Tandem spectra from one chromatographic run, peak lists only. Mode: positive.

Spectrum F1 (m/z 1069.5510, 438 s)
129.1033/19, 136.0752/10, 137.0756/9, 145.0490/27, 147.0627/17, 163.0610/9, 181.0596/9, 183.1454/8, 189.1603/12, 203.1765/14, 217.1923/18, 218.1937/9, 365.3152/9, 393.3661/8, 405.3455/25, 406.3475/18, 423.3613/100, 424.3631/43, 567.3998/15, 568.4054/10, 581.3809/14, 599.3860/13

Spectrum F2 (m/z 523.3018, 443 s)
129.1003/18, 133.0978/15, 161.1293/10, 192.0535/10, 221.0681/10, 229.1931/12, 256.1364/10, 317.9501/10, 342.2368/11, 373.2628/13, 387.1751/10, 395.1378/10, 414.2378/10, 421.8225/10, 435.2401/13, 439.5110/10, 470.2032/10, 481.3334/28, 483.3453/38, 484.3419/20, 485.2701/14, 523.3018/100

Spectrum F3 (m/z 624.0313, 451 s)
393.9693/2, 415.9707/2, 455.9851/3, 475.9918/3, 477.9871/5, 540.0049/11, 558.0156/3, 622.0291/100, 624.0342/2

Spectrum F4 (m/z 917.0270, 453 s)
110.0697/23, 120.0798/72, 122.0265/22, 129.1011/100, 136.0745/71, 185.1291/27, 187.0719/22, 204.0852/24, 217.1307/29, 223.0216/45, 227.1713/33, 242.1497/24, 244.0909/35, 284.1927/31, 292.0854/22, 318.1862/26, 413.2667/55, 414.2761/23, 525.3058/27, 574.3120/29, 737.3784/39, 789.2844/23

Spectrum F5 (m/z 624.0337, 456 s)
393.9698/3, 455.9872/3, 475.9926/3, 477.9873/5, 540.0043/12, 558.0156/4, 622.0283/100, 624.0315/3

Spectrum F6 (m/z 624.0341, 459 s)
331.9540/2, 393.9697/3, 413.9747/2, 415.9691/2, 455.9842/3, 475.9921/3, 477.9871/5, 540.0048/14, 558.0139/4, 622.0279/100, 624.0319/3

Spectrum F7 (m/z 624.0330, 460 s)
393.9691/4, 413.9748/3, 415.9727/2, 455.9874/3, 475.9922/3, 477.9877/5, 540.0064/16, 558.0161/6, 622.0283/100, 624.0303/3

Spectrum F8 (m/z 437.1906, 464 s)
115.9639/6, 129.0732/6, 147.1240/6, 149.1306/6, 159.1214/8, 161.0940/6, 163.1084/9, 170.1031/7, 170.9633/6, 182.9843/6, 183.1135/5, 207.9269/7, 246.1890/6, 281.2374/6, 287.1506/5, 298.9313/6, 303.1218/11, 371.2149/5, 380.1932/5, 419.3107/6, 419.8302/6, 437.1900/100

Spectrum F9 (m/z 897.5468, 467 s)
110.0727/6, 120.0787/5, 126.0508/4, 129.1014/9, 136.0742/10, 155.0784/4, 159.0914/6, 169.1299/4, 173.1160/4, 187.0720/3, 201.1224/4, 216.0934/4, 228.1307/4, 240.1351/5, 357.2741/3, 414.2127/4, 437.1909/100, 438.1946/45, 439.1945/6, 628.3125/4, 743.0679/4, 885.4285/3

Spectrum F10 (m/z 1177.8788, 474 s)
339.2674/5, 357.2796/100, 358.2819/25, 359.2841/3, 375.2883/17, 376.2916/4, 767.5790/2, 785.5905/12, 786.5931/7

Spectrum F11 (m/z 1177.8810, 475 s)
339.2672/5, 357.2798/100, 358.2820/24, 359.2844/3, 375.2891/14, 376.2924/3, 767.5771/2, 785.5916/10, 786.5930/5

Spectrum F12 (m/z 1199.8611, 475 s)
413.2651/7, 415.2818/100, 416.2845/25, 417.2850/3, 433.2913/10, 434.2946/3, 807.5725/16, 808.5748/8, 809.5786/2

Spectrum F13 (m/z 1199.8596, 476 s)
413.2657/7, 414.2688/2, 415.2816/100, 416.2848/24, 417.2857/4, 433.2906/9, 434.2936/3, 807.5701/17, 808.5745/9, 809.5773/3

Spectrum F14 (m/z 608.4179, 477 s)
147.1195/5, 161.1313/6, 175.1485/6, 215.1772/6, 261.1832/8, 275.1964/6, 339.2677/9, 357.2783/100, 358.2805/25, 402.2587/7, 411.2656/6, 412.2721/5, 413.2336/9, 414.2388/5, 429.2319/11, 431.2455/38, 432.2516/15, 447.2409/11, 448.2423/8, 449.2563/33, 450.2610/6, 467.2659/8

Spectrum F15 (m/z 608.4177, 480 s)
175.1469/5, 195.1348/5, 215.1766/7, 221.1509/7, 247.1690/6, 339.2657/5, 357.2776/100, 358.2800/25, 359.2839/5, 394.2672/5, 395.2322/6, 401.2531/8, 413.2368/13, 417.2435/5, 429.2301/12, 431.2430/32, 432.2468/11, 447.2387/15, 448.2441/6, 449.2554/33, 449.3142/5, 467.2597/10

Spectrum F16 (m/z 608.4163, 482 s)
104.1061/15, 161.1289/28, 184.0801/13, 215.1810/20, 247.1687/13, 261.1891/16, 339.2733/16, 355.2554/13, 357.2772/100, 358.2764/54, 395.2243/13, 402.2754/11, 403.7642/12, 413.2283/25, 417.2561/13, 429.2277/19, 431.2481/44, 432.2451/21, 447.2450/22, 449.2572/57, 450.2547/15, 467.2560/13

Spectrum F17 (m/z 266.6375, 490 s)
104.1075/28, 112.9904/45, 118.9218/41, 125.0002/14, 135.9222/11, 136.9297/100, 139.0282/25, 139.0845/9, 154.9400/24, 159.1223/10, 162.9474/54, 172.9526/18, 180.9574/43, 184.0724/72, 192.9547/24, 194.0723/12, 198.9672/26, 200.1635/9, 208.0112/10, 210.9674/23, 214.9562/10, 217.0816/9

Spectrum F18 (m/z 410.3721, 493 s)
121.1023/24, 145.0964/13, 224.2041/13, 237.2186/12, 247.1729/12, 254.2450/12, 264.2244/12, 276.1594/15, 278.2419/14, 292.2548/15, 319.2471/11, 333.3061/12, 338.3351/40, 348.3271/16, 350.3351/17, 357.2724/17, 367.3643/26, 368.3759/19, 376.3173/100, 377.3204/27, 378.3283/13, 393.3551/14

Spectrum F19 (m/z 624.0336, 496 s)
331.9539/2, 393.9706/3, 413.9760/2, 455.9872/3, 475.9938/3, 477.9875/5, 540.0063/13, 558.0176/3, 622.0292/100, 624.0304/2

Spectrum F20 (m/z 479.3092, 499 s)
95.0866/3, 104.1060/23, 105.0709/2, 107.0840/2, 109.1012/5, 124.9995/7, 135.1121/2, 150.1044/3, 166.0591/5, 184.0724/100, 185.0784/4, 299.2538/5, 306.2831/3, 337.2742/13, 338.2771/4, 339.2726/3, 395.2331/3, 419.2354/2, 464.3102/4, 479.3096/51

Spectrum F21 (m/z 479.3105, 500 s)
95.0876/4, 104.1059/24, 125.0002/15, 135.1138/4, 149.0959/8, 155.0119/4, 159.1148/3, 166.0589/7, 184.0731/90, 194.0376/3, 240.0901/3, 258.1131/5, 280.1511/5, 299.2569/13, 306.2756/3, 319.1892/5, 337.2714/20, 338.2750/8, 405.2444/5, 414.2503/3, 464.3143/8, 479.3123/100

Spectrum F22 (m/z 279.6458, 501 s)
98.9839/27, 104.1057/23, 110.9746/27, 112.9916/31, 118.9208/59, 121.0996/19, 124.9952/60, 131.0027/19, 136.9291/36, 139.0321/20, 154.9411/18, 161.1297/19, 162.9455/75, 166.0621/26, 180.9567/21, 181.0255/42, 184.0727/100, 185.0742/19, 192.9543/16, 210.9719/23, 216.9693/18, 240.0972/29

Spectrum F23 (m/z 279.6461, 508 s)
97.9700/7, 104.1061/33, 112.9910/46, 118.9210/31, 124.9982/29, 131.0011/9, 136.9299/51, 139.0249/7, 154.9399/20, 162.9460/52, 166.0636/9, 172.9531/10, 177.0909/8, 180.9558/28, 184.0722/100, 185.0748/10, 192.9564/14, 198.9659/9, 210.9662/14, 228.9751/9, 240.0264/7, 240.0991/13

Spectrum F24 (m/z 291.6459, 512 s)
91.0564/18, 104.1084/20, 112.9920/14, 118.9196/18, 120.9562/10, 125.0008/23, 130.0246/12, 136.9310/24, 136.9941/13, 145.0406/12, 154.9429/24, 158.0370/14, 162.9465/41, 166.0636/14, 180.9559/19, 184.0719/100, 192.9563/19, 198.9679/15, 210.9661/13, 222.9917/11, 228.9786/15, 244.0298/11

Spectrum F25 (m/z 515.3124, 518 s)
104.1070/33, 146.9811/18, 162.9471/4, 180.9541/2, 184.0720/5, 240.0982/3, 313.2722/23, 314.2761/2, 316.9494/2, 415.2207/3, 449.1979/3, 459.2469/100, 460.2505/9, 467.2055/2, 478.2593/3, 478.3277/12, 479.3297/3, 485.7756/3, 515.3135/5

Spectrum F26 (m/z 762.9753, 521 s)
104.1067/100, 105.1118/8, 136.0740/9, 146.9799/8, 184.0743/24, 198.0885/7, 313.2702/15, 314.2962/10, 330.1308/7, 459.2444/48, 460.2488/18, 461.2435/7, 478.3297/15, 485.7728/23, 496.3401/17, 515.3146/31, 515.8090/22, 516.3113/11, 518.3188/35, 519.3230/7, 534.2901/8, 762.9776/27

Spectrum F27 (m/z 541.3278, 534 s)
104.1071/31, 105.1103/2, 146.9811/17, 176.9933/3, 184.0728/17, 339.2878/17, 340.2904/2, 441.2346/3, 475.2121/2, 483.2433/4, 484.2545/2, 485.2624/100, 486.2664/11, 504.3409/7, 505.3438/4, 511.7867/4, 522.3599/2, 541.3245/2

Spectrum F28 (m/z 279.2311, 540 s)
95.0899/22, 104.1062/33, 112.9917/49, 118.9219/45, 124.9965/44, 131.0843/25, 136.9302/77, 139.0308/27, 147.1189/18, 149.1366/24, 150.0226/19, 154.9409/47, 158.0471/18, 162.9450/39, 180.9568/36, 184.0719/100, 192.9571/33, 198.9695/18, 210.9645/25, 211.9670/25, 228.9890/18, 244.0329/19

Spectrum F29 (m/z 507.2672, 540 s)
104.1069/21, 125.0000/6, 135.1172/3, 163.0175/2, 166.0602/3, 176.9890/6, 184.0719/100, 195.0037/8, 258.1088/5, 313.2737/9, 314.2759/3, 325.2743/2, 327.2870/5, 333.8437/2, 337.2689/5, 339.2838/2, 365.2992/2, 415.2215/3, 465.3292/3, 466.3383/2, 492.3447/5, 507.2668/8

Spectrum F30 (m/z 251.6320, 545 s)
102.9263/12, 105.0057/7, 118.9192/53, 120.9151/8, 136.9306/100, 138.9391/7, 139.0611/8, 144.9304/7, 154.9407/48, 158.9367/10, 159.0018/7, 162.9483/9, 171.0337/7, 172.9531/12, 174.9457/12, 175.9459/11, 190.9135/8, 194.9703/8, 207.0327/7, 207.1529/8, 211.9700/9, 249.9884/7

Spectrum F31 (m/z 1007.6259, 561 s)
104.1050/12, 136.0751/5, 184.0715/12, 185.0742/4, 216.0657/6, 310.3121/8, 341.3036/83, 342.3070/19, 421.2680/17, 422.2642/6, 461.2720/5, 464.3134/18, 465.3105/8, 482.3231/100, 483.3257/27, 524.3712/56, 525.3721/16, 526.3052/10, 526.3762/8, 546.3448/9, 547.3466/6, 737.3573/5

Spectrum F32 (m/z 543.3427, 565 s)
104.1072/33, 136.9294/2, 146.9813/20, 184.0723/13, 192.9557/2, 240.0939/3, 341.3039/22, 342.3074/3, 443.2524/3, 459.2150/5, 477.2260/9, 478.2283/2, 485.2623/5, 487.2777/100, 488.2803/12, 495.2344/6, 506.3585/4, 507.3707/2, 524.3676/4, 534.2402/4, 543.3385/5

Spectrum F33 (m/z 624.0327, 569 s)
393.9678/3, 413.9761/2, 455.9876/4, 475.9930/3, 477.9873/5, 540.0056/12, 558.0139/6, 622.0286/100, 624.0294/3

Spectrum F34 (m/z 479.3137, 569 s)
88.0778/4, 109.1007/6, 149.0977/4, 155.0095/9, 184.0741/5, 191.1776/4, 198.0507/4, 201.1813/4, 256.0571/4, 310.2544/5, 310.3088/17, 313.2202/4, 339.2868/10, 341.3020/100, 341.3724/4, 342.3064/11, 363.1097/4, 421.2706/10, 463.2577/5, 464.3314/4, 477.2286/6, 479.3140/27

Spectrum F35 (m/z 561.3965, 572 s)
95.0814/9, 104.1123/8, 161.9541/8, 201.1191/8, 201.1699/8, 225.9239/8, 228.9747/9, 257.0292/9, 266.0376/9, 436.1382/8, 443.2241/9, 446.9904/8, 459.2343/8, 473.2439/8, 474.7024/9, 477.2261/40, 479.2581/13, 495.2412/27, 499.9583/9, 534.2451/12, 559.3735/9, 561.3937/100

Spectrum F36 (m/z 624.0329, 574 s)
331.9526/2, 393.9709/3, 415.9715/2, 455.9839/3, 475.9927/3, 477.9892/5, 540.0054/12, 558.0163/4, 622.0286/100, 624.0328/2

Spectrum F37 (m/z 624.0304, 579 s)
393.9692/3, 415.9750/3, 455.9871/2, 475.9927/3, 477.9876/4, 540.0053/12, 558.0165/4, 622.0286/100, 624.0292/3

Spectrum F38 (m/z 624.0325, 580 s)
393.9673/4, 413.9760/2, 415.9707/2, 455.9865/3, 475.9933/3, 477.9893/6, 540.0047/12, 558.0181/4, 622.0291/100

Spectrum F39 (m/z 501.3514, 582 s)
119.0925/9, 133.1042/8, 136.9313/9, 162.1391/8, 184.0696/11, 201.0854/9, 268.9543/9, 290.1097/12, 299.8101/9, 327.2899/8, 379.1660/8, 399.2222/9, 417.2268/12, 417.4079/10, 419.2682/9, 433.1635/8, 443.2260/8, 477.2119/9, 498.3551/10, 499.3372/15, 499.3705/11, 501.3536/100

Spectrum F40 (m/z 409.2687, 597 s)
112.9991/95, 126.0568/12, 168.0253/10, 169.0256/100, 187.9879/11, 189.1686/11, 201.1672/13, 214.9796/11, 239.1086/10, 241.9142/10, 243.1695/11, 252.1233/12, 259.9892/12, 268.8759/11, 279.0909/10, 284.1190/15, 294.2079/10, 296.1920/11, 312.0659/13, 319.1940/13, 337.2027/14, 368.1291/10

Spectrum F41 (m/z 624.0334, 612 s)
393.9702/3, 415.9701/2, 455.9878/3, 475.9936/3, 477.9896/4, 540.0056/11, 558.0140/4, 622.0293/100, 624.0309/3

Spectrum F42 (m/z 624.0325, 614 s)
393.9686/3, 413.9745/2, 455.9906/2, 475.9932/4, 477.9897/5, 540.0069/12, 558.0166/4, 622.0289/100, 624.0310/3

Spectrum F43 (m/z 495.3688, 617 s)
98.9834/15, 184.0712/26, 214.9594/14, 229.2150/17, 267.1614/70, 268.1604/23, 285.1707/76, 303.1820/36, 312.1014/13, 313.1747/13, 322.3434/100, 323.3523/29, 325.1276/13, 328.6828/15, 340.3553/35, 341.3545/15, 413.0795/13, 453.3292/14, 469.1949/13, 476.3508/14, 477.3543/15, 495.3630/16

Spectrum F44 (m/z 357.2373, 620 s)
96.9713/13, 148.9618/13, 163.0172/13, 169.0599/15, 175.1460/12, 185.0084/16, 205.0816/18, 207.0362/13, 223.0229/13, 233.1546/17, 245.2209/13, 259.1013/21, 267.1541/26, 285.1700/27, 303.1751/20, 304.1867/26, 317.1761/100, 318.1767/17, 332.2124/17, 335.1899/39, 336.1842/13, 357.2368/39

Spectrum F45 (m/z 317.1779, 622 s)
51.9553/6, 60.0553/7, 91.0526/6, 93.0699/6, 107.0844/7, 110.9746/14, 111.9826/9, 128.9830/6, 139.0049/8, 146.9911/6, 171.0261/6, 177.0606/6, 188.1164/6, 195.0804/6, 197.0784/6, 199.0615/9, 209.0854/9, 221.8951/6, 235.0852/6, 263.0903/6, 279.1249/12, 317.1775/100

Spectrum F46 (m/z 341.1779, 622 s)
102.9641/14, 105.0038/19, 120.0894/12, 138.0679/12, 156.9774/13, 159.1174/17, 184.0441/19, 201.0551/13, 203.0489/12, 203.1737/13, 206.0604/13, 232.0527/12, 234.0948/13, 241.0842/15, 245.1039/16, 301.1990/25, 317.1770/63, 318.1844/17, 319.1799/16, 335.1866/35, 339.1628/25, 341.1775/100

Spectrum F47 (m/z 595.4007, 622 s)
271.0965/2, 301.1997/4, 304.2336/2, 308.7002/2, 317.1775/100, 318.1820/32, 319.1955/2, 320.6857/2, 325.2023/3, 335.1893/49, 336.1884/17, 341.1823/2, 449.2382/3, 467.2726/2, 512.3118/2, 529.2886/3

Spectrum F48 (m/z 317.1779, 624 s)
95.0808/8, 104.9996/13, 109.0348/11, 110.9747/11, 119.0142/12, 121.1100/8, 131.0805/8, 136.0780/9, 156.0370/8, 161.1346/8, 171.0300/13, 183.1138/9, 186.0574/9, 191.0716/9, 193.0883/8, 212.0948/8, 225.0783/10, 246.0676/8, 251.0502/8, 259.0884/9, 259.1196/9, 317.1773/100

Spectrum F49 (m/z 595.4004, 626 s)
136.0618/3, 138.0492/4, 159.0979/3, 169.0511/4, 191.0457/3, 271.9852/3, 301.2034/8, 307.8999/3, 317.1772/100, 317.6859/7, 318.1832/31, 335.1902/48, 336.1971/11, 337.1931/7, 341.1777/4, 365.7847/3, 376.3502/3, 465.2614/4, 495.0403/3, 497.2657/5, 511.2924/3, 593.3432/4

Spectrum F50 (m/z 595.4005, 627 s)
227.1560/4, 261.0976/4, 293.2231/4, 317.1773/100, 317.6740/5, 318.1791/17, 319.1861/6, 335.1853/53, 336.1915/8, 341.1784/7, 353.1986/4, 393.3562/4, 406.7265/4, 440.2212/4, 444.4152/4, 451.2442/4, 463.2654/5, 465.2619/4, 467.2642/4, 483.5767/6, 529.2930/4, 530.3328/4

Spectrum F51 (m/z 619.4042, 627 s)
269.9364/6, 289.9421/7, 309.9531/6, 311.9448/6, 331.9529/8, 333.9432/8, 341.1775/34, 342.1811/7, 351.9578/6, 353.9515/8, 373.9622/8, 393.9698/21, 413.9784/7, 415.9731/11, 455.9860/18, 457.9840/9, 475.9931/19, 477.9898/40, 540.0043/100, 541.0091/11, 558.0159/25, 602.0143/5

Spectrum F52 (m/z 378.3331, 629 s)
98.9866/13, 136.1221/15, 163.9858/12, 167.0130/12, 175.0024/12, 185.0444/12, 206.0146/13, 224.9261/12, 233.0329/22, 258.8581/12, 265.0811/12, 301.2003/17, 310.1950/16, 317.1751/35, 318.1818/16, 331.2193/21, 335.1816/32, 336.2028/13, 341.1762/26, 341.9511/12, 342.1848/13, 378.3336/100

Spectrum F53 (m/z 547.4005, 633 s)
188.9169/2, 207.9989/2, 219.1580/3, 238.1126/2, 254.1562/2, 293.1782/80, 293.2571/2, 294.1801/21, 295.1867/4, 302.6698/2, 311.1880/100, 312.1903/23, 313.1936/4, 317.1755/3, 329.1966/35, 330.2003/7, 331.2169/3, 341.3127/5, 461.2621/4, 462.2598/3, 487.2782/4, 545.3954/7

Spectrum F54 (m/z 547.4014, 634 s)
291.1660/2, 293.1770/67, 294.1812/15, 311.1877/100, 312.1924/22, 313.1888/4, 329.1986/31, 330.2000/7, 341.3015/4, 461.2627/3, 487.2747/2, 545.3956/3

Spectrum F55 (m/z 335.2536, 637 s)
96.1304/8, 129.9975/9, 137.8809/11, 144.9928/11, 155.0164/10, 165.0987/17, 173.0334/10, 195.0274/9, 210.0823/9, 210.1244/9, 233.1788/9, 251.1606/9, 279.1543/14, 293.1782/89, 294.1817/33, 311.1883/100, 312.1907/32, 313.1922/20, 315.1766/12, 317.1777/9, 329.1974/52, 330.1908/14

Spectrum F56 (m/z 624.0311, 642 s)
393.9687/3, 413.9784/2, 415.9708/2, 455.9845/3, 475.9937/3, 477.9887/7, 540.0046/14, 541.0048/2, 558.0154/5, 622.0294/100, 624.0348/2

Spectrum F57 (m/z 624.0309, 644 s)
331.9517/2, 393.9702/3, 413.9766/2, 455.9856/3, 475.9935/4, 477.9893/5, 540.0049/13, 541.0085/2, 558.0165/5, 622.0293/100, 624.0310/3

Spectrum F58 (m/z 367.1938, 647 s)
97.9673/9, 104.9995/8, 105.0682/4, 119.0143/6, 131.0851/7, 133.0317/8, 143.0862/4, 147.1161/6, 149.0291/5, 151.0439/7, 159.0493/6, 161.1346/4, 165.0538/4, 170.0255/6, 171.0372/4, 191.0410/7, 201.1659/4, 209.0470/7, 219.0656/7, 237.0854/5, 351.2184/4, 367.1938/100

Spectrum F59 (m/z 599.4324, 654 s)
104.1071/4, 146.9817/3, 303.2150/3, 319.1935/73, 320.1962/19, 321.1999/2, 321.2313/3, 337.2036/100, 338.2066/20, 339.2134/3, 355.2123/11, 356.2166/2, 397.3626/3, 543.3391/17, 544.3392/2

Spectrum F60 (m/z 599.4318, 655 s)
104.1064/4, 146.9814/4, 303.2159/3, 309.6955/2, 317.1716/2, 319.1932/95, 320.1950/18, 321.2041/3, 323.1826/2, 337.2036/100, 338.2070/22, 339.2072/3, 355.2122/9, 356.2127/2, 397.3652/3, 543.3392/27, 544.3413/6

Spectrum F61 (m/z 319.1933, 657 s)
97.0679/9, 109.1054/9, 110.9782/14, 119.0851/10, 131.0183/9, 133.0307/13, 133.0966/9, 135.1190/10, 145.1006/9, 161.0689/9, 166.0576/9, 167.0361/14, 179.0164/9, 179.1429/15, 190.1608/9, 203.0567/9, 227.0959/9, 233.9421/9, 245.2265/16, 259.1300/10, 317.1766/12, 319.1927/100

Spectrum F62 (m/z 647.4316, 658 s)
56.9156/2, 305.2463/2, 327.2151/7, 328.2152/4, 337.2034/4, 343.1927/41, 344.1948/14, 345.2303/2, 346.2331/2, 349.2098/3, 361.2028/6, 362.2055/2, 365.1818/2, 367.0532/2, 367.1915/100, 368.1941/32, 369.1951/4, 370.1838/3, 385.1994/5, 629.4435/2, 630.4509/3, 645.4385/3

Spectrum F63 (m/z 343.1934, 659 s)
91.0574/13, 137.1271/11, 145.1055/11, 148.1210/11, 154.0916/11, 160.1106/12, 175.1470/12, 187.1077/20, 209.0515/15, 218.0576/12, 240.0876/11, 245.2281/11, 303.2144/21, 319.1910/82, 320.1948/22, 321.2190/31, 335.1838/25, 337.2051/100, 338.2087/44, 339.1997/16, 341.2664/11, 343.1948/73

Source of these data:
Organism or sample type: Mus musculus
Acquired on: maXis
Study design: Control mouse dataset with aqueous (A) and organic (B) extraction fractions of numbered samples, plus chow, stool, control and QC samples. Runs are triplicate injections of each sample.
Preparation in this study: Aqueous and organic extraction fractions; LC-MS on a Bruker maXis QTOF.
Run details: extract: aqueous
Study: Mouse dataset
